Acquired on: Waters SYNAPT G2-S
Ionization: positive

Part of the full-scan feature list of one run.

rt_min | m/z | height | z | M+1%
9.19 | 158.027 | 4.6e2 | - | -
9.20 | 200.037 | 9.1e2 | - | -
9.20 | 527.128 | 8.6e2 | - | -
9.20 | 355.063 | 5.4e2 | - | -
9.22 | 819.283 | 1.9e3 | - | -
9.22 | 270.010 | 1.4e3 | - | -
9.22 | 495.096 | 9.5e2 | - | -
9.22 | 128.034 | 9.3e2 | - | -
9.22 | 204.086 | 8.0e2 | - | -
9.22 | 146.045 | 6.3e2 | - | -
9.22 | 218.048 | 6.3e2 | - | -
9.22 | 698.258 | 5.6e2 | - | -
9.22 | 213.124 | 4.8e2 | - | -
9.22 | 483.120 | 4.6e2 | - | -
9.22 | 140.017 | 4.6e2 | - | -
9.22 | 499.112 | 4.5e2 | - | -
9.24 | 249.144 | 1.6e3 | - | -
9.24 | 204.032 | 1.1e3 | - | -
9.24 | 314.036 | 8.4e2 | - | -
9.24 | 319.066 | 5.2e2 | - | -
9.24 | 454.154 | 5.2e2 | - | -
9.24 | 528.226 | 5.1e2 | - | -
9.24 | 327.031 | 4.7e2 | - | -
9.26 | 250.038 | 2.0e3 | - | -
9.26 | 238.038 | 1.1e3 | - | -
9.26 | 313.015 | 6.7e2 | - | -
9.26 | 240.268 | 6.1e2 | - | -
9.26 | 202.017 | 5.4e2 | - | -
9.26 | 425.238 | 5.1e2 | - | -
9.26 | 576.756 | 4.7e2 | - | -
9.27 | 275.159 | 1.4e3 | 1 | 19
9.27 | 296.097 | 6.8e2 | - | -
9.27 | 305.144 | 5.7e2 | - | -
9.27 | 188.035 | 4.8e2 | - | -
9.29 | 264.053 | 1.2e3 | - | -
9.29 | 327.080 | 4.9e2 | - | -
9.29 | 462.181 | 4.9e2 | - | -
9.29 | 305.145 | 4.8e2 | - | -
9.31 | 398.067 | 1.0e3 | - | -
9.31 | 277.148 | 7.5e2 | - | -
